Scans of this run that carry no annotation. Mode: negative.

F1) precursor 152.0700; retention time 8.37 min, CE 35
mass_to_charge = [60.0432,90.0415,122.0356,152.0706];
intensity = [28,21,100,31];

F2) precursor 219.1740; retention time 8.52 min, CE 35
mass_to_charge = [219.0800,219.1391,219.1744,219.2202,219.2592];
intensity = [1,2,100,1,1];

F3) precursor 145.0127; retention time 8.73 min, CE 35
mass_to_charge = [57.0331,73.0280,101.0228,102.0261,145.0128];
intensity = [10,15,100,9,10];

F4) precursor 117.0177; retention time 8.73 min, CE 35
mass_to_charge = [60.9916,72.9680,73.0279,99.0071,117.0178];
intensity = [9,5,100,9,24];

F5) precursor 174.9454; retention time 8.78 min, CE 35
mass_to_charge = [78.9575,158.9238];
intensity = [100,30];

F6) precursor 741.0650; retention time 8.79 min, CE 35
mass_to_charge = [53.9752,96.9676,194.9439,250.2172,351.0093];
intensity = [21,27,32,23,100];

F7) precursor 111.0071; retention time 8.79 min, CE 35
mass_to_charge = [68.9942,69.0330,84.0200,85.0278,108.9792];
intensity = [100,18,22,82,12];

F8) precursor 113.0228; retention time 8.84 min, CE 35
mass_to_charge = [68.9944,71.0123,71.0487];
intensity = [8,100,9];

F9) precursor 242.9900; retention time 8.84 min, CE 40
mass_to_charge = [60.9916,68.9055,72.0017,78.9573,96.9680,103.0298,119.0488,121.0644,147.0187,147.0289,165.0540];
intensity = [100,10,8,14,50,17,36,30,17,13,95];

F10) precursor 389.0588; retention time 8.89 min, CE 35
mass_to_charge = [75.0072,88.0388,114.0546,157.0967,159.1124,171.0759,185.0917,187.0709,201.0867,203.1023,215.0661,247.0924,273.0718,291.0824];
intensity = [7,33,6,33,83,7,9,11,34,15,11,17,62,100];

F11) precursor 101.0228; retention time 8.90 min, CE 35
mass_to_charge = [55.0175,56.9943,57.0332,60.9916,71.0122,73.0280,101.0229];
intensity = [4,100,5,50,5,6,34];

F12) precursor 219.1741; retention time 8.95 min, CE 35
mass_to_charge = [219.0804,219.1033,219.1302,219.1742,219.2086,219.2592];
intensity = [1,1,1,100,1,1];

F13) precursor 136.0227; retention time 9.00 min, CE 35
mass_to_charge = [73.0190,73.9949,74.0224,74.9983,78.9575,118.0121,119.0154,136.0226];
intensity = [22,4,23,5,8,100,6,42];

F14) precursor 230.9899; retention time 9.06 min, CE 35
mass_to_charge = [71.0123,107.0485,115.0021,133.0126,151.0385,187.0056];
intensity = [8,19,36,100,9,7];

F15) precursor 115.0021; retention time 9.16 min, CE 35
mass_to_charge = [59.0124,60.9916,64.0180,64.0224,68.9474,72.0156,72.9681,73.0190,73.0279,74.0227,99.0072];
intensity = [12,53,4,4,4,19,17,38,100,11,11];

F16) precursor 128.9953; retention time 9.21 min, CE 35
mass_to_charge = [57.0331,58.9923,67.0172,68.9942,79.9557,85.0277,88.0388,128.9952];
intensity = [3,70,4,75,4,9,5,100];

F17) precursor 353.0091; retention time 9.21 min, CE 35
mass_to_charge = [156.9348,211.9669,236.9014,237.0347,254.9118,263.0002,265.0299,309.0197,353.0104];
intensity = [4,8,27,15,4,9,100,32,5];

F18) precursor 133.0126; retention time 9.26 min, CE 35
mass_to_charge = [71.0123,72.9916,89.0227,115.0021,116.0054,133.0126];
intensity = [40,8,7,100,14,39];

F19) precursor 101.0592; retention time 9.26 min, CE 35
mass_to_charge = [56.9943,60.9916,73.0279,99.0411,101.0592];
intensity = [87,42,4,5,100];

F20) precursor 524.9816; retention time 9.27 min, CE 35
mass_to_charge = [301.0339,311.0184,329.0293];
intensity = [13,30,100];

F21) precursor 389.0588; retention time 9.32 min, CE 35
mass_to_charge = [75.0072,88.0388,114.0544,157.0967,159.1124,171.0762,185.0917,187.0708,201.0866,203.1023,215.0661,247.0924,273.0718,291.0824];
intensity = [6,31,6,31,83,6,11,11,30,14,11,18,57,100];

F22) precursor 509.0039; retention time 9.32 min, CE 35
mass_to_charge = [267.0461,295.0414,313.0517];
intensity = [10,12,100];

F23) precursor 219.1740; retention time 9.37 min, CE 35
mass_to_charge = [219.0806,219.1182,219.1399,219.1476,219.1742,219.2185,219.2556];
intensity = [1,1,2,1,100,1,1];

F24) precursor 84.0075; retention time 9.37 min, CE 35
mass_to_charge = [55.7014,59.8809];
intensity = [100,98];

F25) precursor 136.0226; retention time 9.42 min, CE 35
mass_to_charge = [73.0190,73.9949,74.0224,74.9984,75.0072,76.0105,78.9574,92.0329,118.0121,119.0153,136.0226];
intensity = [22,7,21,5,19,23,17,4,100,6,39];

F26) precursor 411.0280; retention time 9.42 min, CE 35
mass_to_charge = [241.0667,267.0463,269.0622,285.0561,295.0411,313.0517];
intensity = [10,42,4,10,31,100];

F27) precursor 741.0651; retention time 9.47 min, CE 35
mass_to_charge = [73.0503,176.0422,311.2908,313.0498,314.0547,351.0091,352.0104,384.2452,475.4230];
intensity = [17,19,21,32,48,100,31,23,23];

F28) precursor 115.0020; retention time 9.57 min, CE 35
mass_to_charge = [59.0123,71.0123,71.0486,79.9558,86.0232,115.0020];
intensity = [5,100,9,9,6,10];

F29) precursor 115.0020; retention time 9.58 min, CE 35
mass_to_charge = [59.0124,60.9916,71.0486,72.9683,73.0279,74.0229];
intensity = [7,49,10,14,100,7];

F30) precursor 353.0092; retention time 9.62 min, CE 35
mass_to_charge = [211.9670,237.0351,265.0300,309.0198,353.0097];
intensity = [7,13,100,28,5];

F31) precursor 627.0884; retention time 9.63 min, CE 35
mass_to_charge = [88.0388,157.0966,159.1124,187.0706,201.0865,203.1022,215.0657,247.0923,265.0298,273.0718,291.0825,309.0196,353.0095,367.9959];
intensity = [24,27,73,10,29,15,11,24,58,52,100,89,14,18];

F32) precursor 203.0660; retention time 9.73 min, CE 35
mass_to_charge = [88.0388,115.0861,141.0653,159.0759,159.1124,185.0555,203.0659];
intensity = [11,100,9,47,9,8,13];

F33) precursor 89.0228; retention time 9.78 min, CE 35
mass_to_charge = [59.0122,59.8888,74.9892,75.9606];
intensity = [11,4,100,13];

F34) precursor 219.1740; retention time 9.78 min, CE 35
mass_to_charge = [219.0948,219.1296,219.1743,219.2093,219.2660];
intensity = [1,1,100,1,1];

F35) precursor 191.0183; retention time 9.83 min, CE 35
mass_to_charge = [57.0331,85.0279,87.0072,111.0072,112.0107,129.0177,191.0185];
intensity = [5,35,71,100,9,9,8];

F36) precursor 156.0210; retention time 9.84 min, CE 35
mass_to_charge = [113.0707,115.9829,154.1135,156.0218];
intensity = [65,45,43,100];

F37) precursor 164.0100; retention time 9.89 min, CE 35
mass_to_charge = [72.9917,75.0072,87.0074,98.9617,121.0279,129.0178,147.0287,149.0079,164.0104];
intensity = [6,85,8,7,100,17,8,6,21];

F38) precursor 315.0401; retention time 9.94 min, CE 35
mass_to_charge = [199.0289,227.0604,229.0394,243.0649,269.0449,271.0506,289.0611,315.0403];
intensity = [9,9,6,4,4,51,17,100];

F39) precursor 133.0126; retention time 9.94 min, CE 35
mass_to_charge = [71.0123,72.9915,89.0228,115.0021,116.0055,133.0126];
intensity = [44,9,7,100,14,39];

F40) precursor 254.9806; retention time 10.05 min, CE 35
mass_to_charge = [71.0123,115.0021,175.0232];
intensity = [6,26,100];

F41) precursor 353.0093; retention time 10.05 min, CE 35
mass_to_charge = [211.9677,237.0351,263.0002,265.0299,309.0196];
intensity = [7,13,4,100,29];

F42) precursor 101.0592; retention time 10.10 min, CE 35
mass_to_charge = [56.9943,60.9916,71.0123,73.0278,99.0410,101.0592];
intensity = [76,38,3,4,4,100];

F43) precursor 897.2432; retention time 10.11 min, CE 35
mass_to_charge = [154.0471,225.0845,269.0746,313.0645];
intensity = [6,33,15,100];

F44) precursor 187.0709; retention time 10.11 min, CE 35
mass_to_charge = [78.9575,88.0388,88.9864,96.9679,125.0954,132.0284,143.0809,187.0714];
intensity = [5,100,6,7,4,8,15,5];

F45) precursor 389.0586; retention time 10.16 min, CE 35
mass_to_charge = [96.9585,159.1123,273.0717,291.0823];
intensity = [100,7,5,9];

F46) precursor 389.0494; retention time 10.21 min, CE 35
mass_to_charge = [96.9585];
intensity = [100];

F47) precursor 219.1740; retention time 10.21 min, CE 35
mass_to_charge = [96.9585,98.9542,219.1742];
intensity = [2,1,100];

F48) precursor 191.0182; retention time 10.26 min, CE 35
mass_to_charge = [57.0330,85.0279,87.0072,88.0105,111.0072,112.0107,129.0177,191.0183];
intensity = [6,34,71,5,100,10,10,7];

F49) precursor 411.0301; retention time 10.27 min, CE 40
mass_to_charge = [88.0388,96.9585,114.0546,154.0471,157.0967,159.1123,171.0757,185.0918,187.0709,201.0869,215.0660,225.0841,273.0718,291.0805];
intensity = [62,73,15,21,59,100,15,15,15,34,20,26,35,25];

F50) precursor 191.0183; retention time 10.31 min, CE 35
mass_to_charge = [78.9507,86.0314,87.0350,87.9618,112.0107,113.0137];
intensity = [20,36,22,28,66,100];

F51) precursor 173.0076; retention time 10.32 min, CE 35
mass_to_charge = [85.0279,86.0313,111.0072,129.0177];
intensity = [100,8,9,13];

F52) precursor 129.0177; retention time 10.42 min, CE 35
mass_to_charge = [58.9924,68.9942,85.0279,86.0312,129.0176];
intensity = [13,12,100,12,7];

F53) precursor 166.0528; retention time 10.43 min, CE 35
mass_to_charge = [68.9942,79.9558,80.9635,122.0313,166.0527];
intensity = [22,36,2,2,100];

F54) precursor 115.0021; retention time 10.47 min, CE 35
mass_to_charge = [59.0124,68.9942,71.0123,71.0490,98.0231,115.0027];
intensity = [6,12,100,19,6,11];

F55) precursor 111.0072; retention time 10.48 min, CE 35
mass_to_charge = [67.0173,68.0129,83.0123,111.0073];
intensity = [29,2,5,100];

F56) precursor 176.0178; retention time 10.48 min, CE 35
mass_to_charge = [78.9575,86.0314,87.0347,88.0381,96.9585,114.0172,131.0246,132.0277];
intensity = [6,16,100,63,62,12,5,22];

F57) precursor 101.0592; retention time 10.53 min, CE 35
mass_to_charge = [56.9943,57.0331,60.9916,71.0123,73.0280,99.0411,101.0592];
intensity = [85,4,51,5,3,5,100];

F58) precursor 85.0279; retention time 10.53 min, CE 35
mass_to_charge = [50.4135,53.8869,56.5264,74.6283,85.0279];
intensity = [6,5,5,6,100];

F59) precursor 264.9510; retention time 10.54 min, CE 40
mass_to_charge = [78.9574,96.9586,122.9831,136.9629,148.9628,158.9241,166.9734,176.9338,251.7220,256.8962];
intensity = [95,17,12,13,15,8,100,26,6,6];

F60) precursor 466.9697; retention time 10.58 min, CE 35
mass_to_charge = [52.9448,79.8813,96.9588,128.9733,130.0477,148.9536,156.9251,174.9359,209.0043,225.0347,247.8313,251.0139,318.2294,369.0030];
intensity = [6,7,8,7,8,8,12,100,8,10,7,15,7,20];

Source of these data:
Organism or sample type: Mus musculus
Acquired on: Thermo Q Exactive Orbitrap
Preparation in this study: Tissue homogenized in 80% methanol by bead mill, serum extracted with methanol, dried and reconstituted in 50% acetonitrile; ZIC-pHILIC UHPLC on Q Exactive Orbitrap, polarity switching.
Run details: time: embryonic day 15; material: maternal serum; health: normal pregnancy (euglycemic); genotype: wild type dam; treatment: 13C-glucose infusion of dam for 3 hours
Dataset: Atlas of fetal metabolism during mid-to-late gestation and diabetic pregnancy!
